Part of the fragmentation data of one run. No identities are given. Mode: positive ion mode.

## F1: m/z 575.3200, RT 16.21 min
557.3956[100]|529.4659[40]|390.3607[29]|530.4630[24]|470.3477[23]|566.9495[7]|403.3189[6]|449.3471[6]|556.5233[5]|469.4167[5]|291.3483[5]|448.4059[4]|335.3455[4]|389.3380[4]|336.3001[3]|487.4632[3]

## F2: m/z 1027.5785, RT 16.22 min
184.0732[100]|104.1070[59]|483.3265[16]|545.3452[15]|484.3248[12]|482.3226[11]|105.1106[11]|185.0775[10]|546.3486[8]|331.2942[6]|644.1983[5]|523.9370[5]|534.5854[5]|115.8714[5]|517.2644[5]|575.6345[5]|773.6822[5]|186.9926[5]|987.0922[5]|224.9480[5]|186.8325[4]|122.8446[4]

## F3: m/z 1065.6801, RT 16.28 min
545.4648[100]|521.4583[85]|544.4777[74]|520.4830[69]|546.4431[45]|624.5641[38]|648.5746[38]|522.4438[35]|623.5264[22]|649.5940[22]|647.5822[22]|625.5729[18]|527.4492[14]|503.4626[12]|502.4627[12]|526.4351[10]|559.4865[7]|535.4882[7]|528.4591[7]|504.5894[6]|534.4362[5]|558.4846[5]

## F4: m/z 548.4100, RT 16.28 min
505.2320[100]|184.0731[33]|487.2212[28]|120.9660[27]|186.0771[24]|425.2670[23]|385.2735[22]|195.0029[18]|407.2556[18]|104.1071[17]|121.0650[15]|133.0859[15]|185.0768[15]|176.9919[12]|247.2058[10]|248.2079[9]|105.1101[8]|187.0808[8]|165.0909[7]|122.0684[6]|292.2350[6]|145.9977[6]

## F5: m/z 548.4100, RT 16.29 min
531.4567[100]|530.5119[23]|487.3185[12]|505.3443[12]|532.0609[4]|529.6027[3]

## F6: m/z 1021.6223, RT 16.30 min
544.5051[100]|520.4683[98]|1003.9017[44]|502.5367[26]|989.7850[19]|874.8020[16]|961.9259[14]|1013.1805[13]|454.4756[13]|609.4087[11]|1004.8986[11]|854.6497[11]|969.8953[11]|978.0051[10]|875.8859[10]|793.7092[10]|784.6683[10]|563.7159[9]|950.8339[9]|945.7373[9]|835.7533[8]|1008.2417[8]

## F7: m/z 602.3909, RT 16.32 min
544.4772[100]|594.1610[24]|585.6065[12]|503.1873[11]|584.5765[3]

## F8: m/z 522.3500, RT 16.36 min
184.0731[100]|104.1070[53]|185.0766[37]|186.0773[26]|522.3450[26]|105.1102[16]|504.3349[10]

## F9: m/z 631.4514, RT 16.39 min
613.4630[100]|573.5122[65]|614.4935[39]|246.1438[32]|623.1260[14]|546.4938[12]|526.1452[11]|247.1218[11]|544.5177[6]|596.5904[6]|389.4387[5]|519.5742[4]|167.1189[4]|349.3913[4]|612.7458[4]|466.3966[4]|543.5989[4]|492.6516[4]|184.1844[3]|538.9245[3]|518.8271[3]|547.3303[3]

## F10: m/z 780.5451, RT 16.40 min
261.2212[100]|133.0859[100]|305.2475[60]|121.0649[37]|184.0732[33]|147.0804[28]|165.0910[20]|177.1120[14]|163.1118[11]|149.0961[11]|135.0806[9]|131.0704[8]|287.2370[5]|117.0910[4]|207.1380[4]|191.1070[4]|193.1215[4]|91.0545[4]|175.0958[4]|209.1173[3]|303.2672[3]|93.0698[3]

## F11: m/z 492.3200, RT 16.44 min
133.0858[100]|98.0601[43]|177.1117[37]|337.2721[19]|363.1730[15]|184.0726[12]|102.0680[10]|104.1068[10]|221.1370[9]|419.2380[7]|155.0983[7]|199.1224[6]|131.0698[6]|274.1560[4]|231.1453[4]|141.8607[4]|129.9913[4]|247.7242[4]|179.1775[4]|400.2154[4]|430.3755[4]

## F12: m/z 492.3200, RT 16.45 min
484.0315[100]|475.3887[70]|392.9530[8]|474.4705[7]|476.0463[4]

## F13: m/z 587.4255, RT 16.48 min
529.4148[100]|569.4372[92]|570.5007[79]|578.9650[22]|551.5301[12]|531.2968[10]|478.5547[8]|252.8969[7]|251.0618[7]|552.5439[7]|527.4259[6]|555.4760[6]|524.6569[6]|472.5674[6]|528.3926[5]|542.6508[5]|526.4517[5]|227.1844[5]|404.3658[5]|525.7294[5]|479.5797[4]|431.4606[4]

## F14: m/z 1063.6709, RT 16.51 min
184.0730[100]|104.1070[69]|520.3386[46]|544.3391[44]|502.3280[9]|526.3278[9]|258.1097[3]

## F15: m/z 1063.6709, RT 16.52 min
544.4607[100]|520.4563[86]|647.5632[37]|623.5513[34]|502.4433[14]|526.4672[13]|534.4734[7]|558.4946[7]

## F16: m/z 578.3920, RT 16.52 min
184.0730[100]|104.1071[68]|520.3387[31]|502.3326[9]|515.1721[7]|135.8768[7]|120.9068[7]|171.1577[7]|290.2296[7]|570.7425[6]|285.3235[6]|179.2238[6]|325.0148[6]|229.2719[6]|448.0941[6]|138.1639[5]|97.0183[5]|448.0497[5]

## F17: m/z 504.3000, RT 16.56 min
486.4255[100]|487.5005[93]|444.3975[45]|363.4184[36]|445.4171[24]|443.4062[10]|361.4076[8]|362.4022[6]

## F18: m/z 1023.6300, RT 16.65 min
521.5092[100]|1006.9177[72]|522.4647[67]|1005.7932[59]|520.5283[59]|542.4689[28]|504.4901[22]|979.6406[20]|483.5178[18]|881.1620[18]|877.5348[17]|688.5134[16]|899.8296[15]|639.3914[14]|445.5152[14]|616.6510[13]|881.7766[12]|291.0649[12]|988.8728[12]|843.9612[11]|764.7997[11]|991.5481[11]

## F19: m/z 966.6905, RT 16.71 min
133.0858[100]|184.0731[94]|117.0910[20]|177.1118[19]|131.0701[8]|124.9999[6]|97.1011[5]|111.1168[5]|113.0599[4]

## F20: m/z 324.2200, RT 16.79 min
307.3255[100]|306.3481[17]|279.2166[16]

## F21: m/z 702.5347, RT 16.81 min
133.0859[100]|184.0733[32]|177.1120[23]|117.0911[11]|111.1170[6]|131.0703[6]|221.1382[4]|227.2004[4]

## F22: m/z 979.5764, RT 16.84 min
337.2734[100]|361.2737[79]|330.2789[11]|216.0625[7]|287.2369[7]|184.0736[6]|203.1788[6]|502.2882[6]|269.2269[6]|306.2782[6]|484.2847[5]|460.2817[5]|155.0101[4]|119.0856[4]|478.2904[4]|173.0204[3]|121.1014[3]|198.0526[3]|263.2368[3]

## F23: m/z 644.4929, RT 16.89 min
133.0857[100]|184.0730[31]|177.1117[27]|117.0908[9]|99.1168[4]|131.0701[4]|169.1947[4]|111.1168[3]

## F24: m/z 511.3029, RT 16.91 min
493.4234[100]|494.4427[77]|466.5064[32]|502.9473[23]|453.4334[23]|339.3852[20]|227.2426[15]|475.4439[15]|465.4821[9]|505.9505[8]|477.3197[7]|451.4207[7]|409.3279[5]|502.2044[5]|437.5216[5]|184.1687[5]|313.3272[5]|344.7545[4]|503.7182[4]|341.2411[4]|380.3311[4]|478.2732[4]

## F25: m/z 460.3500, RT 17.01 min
317.1852[100]|316.1830[64]|133.0858[60]|165.0906[36]|166.0940[35]|121.0646[34]|155.0101[32]|306.2791[30]|134.0889[28]|293.2382[24]|263.2365[24]|443.3269[21]|122.0680[20]|315.1794[20]|210.1203[18]|209.1166[17]|292.2336[15]|90.0630[14]|167.0969[13]|291.2313[13]|249.2124[11]|177.1115[10]

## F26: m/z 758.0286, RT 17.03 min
184.0729[100]|340.0042[36]|299.0616[25]|281.0508[20]|359.0276[18]|149.0446[17]|415.0356[17]|221.0838[14]|341.0175[14]|355.0693[12]|225.0424[9]|185.0763[7]|344.9751[5]|429.0869[4]|239.0945[4]

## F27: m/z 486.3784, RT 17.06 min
442.3833[100]|441.4492[96]|315.2356[31]|316.2497[16]

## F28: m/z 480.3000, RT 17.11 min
462.4052[100]|339.3376[23]|461.4154[21]|463.4409[14]|338.3584[10]|104.0960[7]|337.3485[7]|460.3763[4]

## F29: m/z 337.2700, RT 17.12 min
319.3390[100]|263.3302[14]|121.0800[13]|95.1329[11]|149.0973[10]|245.2926[10]|135.1087[9]|177.1633[9]|249.2055[9]|151.1901[8]|163.1884[7]|235.2447[7]|81.1123[7]|123.0851[6]|189.2404[6]|261.3126[5]|83.0815[5]|213.1923[4]|145.1106[4]|195.2320[4]|181.0192[4]|201.1633[4]

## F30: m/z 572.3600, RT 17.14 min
184.0730[100]|104.1070[40]|185.0767[29]|186.0773[17]|105.1102[11]|572.3601[5]|554.3512[4]|124.9997[3]

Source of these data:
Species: Mus musculus; MERS coronavirus
Mass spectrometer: LTQ Orbitrap Velos
Time: day 4
Dose: 5x10^6 pfu
Treatment: icMERS-CoV MA1 infection, 5x10^6 pfu
Method: lipidomics LC-MS/MS positive mode, LTQ Orbitrap Velos, HSS T3
Strain: C57BL/6J-hDPP4
Material: lung
Title: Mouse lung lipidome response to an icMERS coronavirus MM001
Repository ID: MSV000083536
